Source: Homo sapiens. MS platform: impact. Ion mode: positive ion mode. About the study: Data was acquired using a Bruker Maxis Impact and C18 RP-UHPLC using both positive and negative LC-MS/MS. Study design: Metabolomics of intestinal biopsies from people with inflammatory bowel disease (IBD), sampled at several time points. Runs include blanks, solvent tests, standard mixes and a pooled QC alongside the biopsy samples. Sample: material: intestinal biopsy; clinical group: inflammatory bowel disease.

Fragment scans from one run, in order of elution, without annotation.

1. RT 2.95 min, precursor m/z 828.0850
strong (>30%): 129.1009 828.0864
medium (5-30%): 84.0803 183.1468 213.0860 226.1172 240.1328 244.1282 313.1853 544.2051

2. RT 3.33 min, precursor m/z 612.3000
strong (>30%): 110.0701 237.1201
medium (5-30%): 120.0783 129.0998 136.0757 166.0571 207.1270 235.1139 238.1253 265.1148

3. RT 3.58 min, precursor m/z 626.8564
strong (>30%): 623.0270 624.0291
medium (5-30%): 120.0788 233.1635 542.0059 625.0367

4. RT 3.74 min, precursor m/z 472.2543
strong (>30%): 472.2534
medium (5-30%): 469.2437 469.7478
weak (<5%): 133.0842 240.1052

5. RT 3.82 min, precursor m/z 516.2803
strong (>30%): 516.2805
medium (5-30%): 513.2708 513.7718
weak (<5%): 89.0606 133.0855 177.1093 514.2727

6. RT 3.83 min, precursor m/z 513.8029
strong (>30%): 133.0834 284.1397

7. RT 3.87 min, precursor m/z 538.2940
strong (>30%): 538.2943
medium (5-30%): 535.2859
weak (<5%): 89.0573 177.1105 535.7896 536.2950

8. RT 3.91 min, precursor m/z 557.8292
strong (>30%): 133.0860 144.0755

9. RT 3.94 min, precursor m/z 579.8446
strong (>30%): 89.0595 133.0841 144.0740 166.0865 177.1110 221.1343

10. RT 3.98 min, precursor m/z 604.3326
strong (>30%): 604.3317
medium (5-30%): 601.3259
weak (<5%): 133.0869 144.0772 166.0907 601.8234 602.3300

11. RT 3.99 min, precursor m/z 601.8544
strong (>30%): 80.0537 89.0599 133.0840 144.0753 177.1096
medium (5-30%): 102.0677

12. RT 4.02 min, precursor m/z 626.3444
strong (>30%): 623.0284
medium (5-30%): 541.0057 624.0307 626.3471
weak (<5%): 559.0164

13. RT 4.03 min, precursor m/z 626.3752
strong (>30%): 623.0286
medium (5-30%): 541.0056 624.0309
weak (<5%): 133.0850 478.9882 559.0129

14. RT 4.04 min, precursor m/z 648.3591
strong (>30%): 648.3580
medium (5-30%): 645.3500
weak (<5%): 89.0592 133.0863 144.0762 166.0904 177.1087 188.0995 645.8480 646.3482

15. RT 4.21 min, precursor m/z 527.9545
strong (>30%): 133.0839 525.9471 526.2852 527.9540
medium (5-30%): 89.0589 124.0812 144.0757 146.0930 177.1100 221.1367

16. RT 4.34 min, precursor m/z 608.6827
strong (>30%): 89.0590 133.0846
medium (5-30%): 80.0538 87.0424 102.0664 124.0800 144.0763 146.0933 177.1109 221.1344

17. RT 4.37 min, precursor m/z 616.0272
strong (>30%): 89.0586 133.0842 177.1109 540.0031
medium (5-30%): 58.0415 124.0774 146.0899 166.0891 188.1033 455.9807

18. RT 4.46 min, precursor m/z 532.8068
strong (>30%): 89.0588 102.0669 124.0796 133.0840 177.1109
medium (5-30%): 58.0430 73.0289 80.0534 111.0717 146.0921

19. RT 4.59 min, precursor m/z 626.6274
strong (>30%): 623.0280 624.0306
medium (5-30%): 89.0587 102.0675 124.0799 133.0843 177.1107 541.0045 622.0226 625.0345

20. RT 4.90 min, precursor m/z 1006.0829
strong (>30%): 89.0584 124.0801 133.0837 177.1086
medium (5-30%): 87.0419 102.0658 144.0741 146.0926 166.0883 221.1343

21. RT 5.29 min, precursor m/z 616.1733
strong (>30%): 557.1595 616.1736
medium (5-30%): 413.9756 475.9902 477.9859 540.0023 558.0169 558.1661 614.1792
weak (<5%): 102.0672

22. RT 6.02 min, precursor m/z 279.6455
strong (>30%): 154.9404 184.0724
medium (5-30%): 104.1074 124.9978 131.0013 136.9312 172.9514 180.9555 198.9649 210.9655

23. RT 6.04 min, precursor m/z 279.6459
strong (>30%): 104.1045 136.9291 154.9382 184.0717 216.9779
medium (5-30%): 86.0962 112.9898 131.0009 180.9557 210.9671

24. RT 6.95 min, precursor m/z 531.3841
strong (>30%): 531.3838
medium (5-30%): 489.2173

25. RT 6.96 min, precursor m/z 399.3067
strong (>30%): 399.3061
medium (5-30%): 115.9588 133.9687

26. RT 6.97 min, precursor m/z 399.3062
strong (>30%): 399.3049
medium (5-30%): 115.9598 133.9690 206.9734

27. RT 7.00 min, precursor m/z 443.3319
strong (>30%): 443.3320
medium (5-30%): 176.9901 441.2365

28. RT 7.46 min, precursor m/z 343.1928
strong (>30%): 343.1926
weak (<5%): 123.0131 141.0236 146.9947 189.0396 201.0413 211.0615 223.0606 229.0735 241.0744

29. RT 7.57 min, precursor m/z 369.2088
strong (>30%): 369.2089
medium (5-30%): 146.9960 239.0954 276.4783

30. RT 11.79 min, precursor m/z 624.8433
strong (>30%): 622.0256
medium (5-30%): 216.9214 226.9495 540.0032 623.0282
weak (<5%): 158.9637

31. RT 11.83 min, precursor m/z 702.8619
strong (>30%): 158.9613 226.9497
medium (5-30%): 90.9753 216.9187 227.9527 294.9402 362.9166 430.9116

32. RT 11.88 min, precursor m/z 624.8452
strong (>30%): 622.0258
medium (5-30%): 158.9628 216.9204 226.9503 477.9891 540.0016 558.0128 623.0280

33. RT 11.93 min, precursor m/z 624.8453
strong (>30%): 622.0245
medium (5-30%): 226.9499 540.0031 623.0294
weak (<5%): 216.9208 475.9909 477.9855
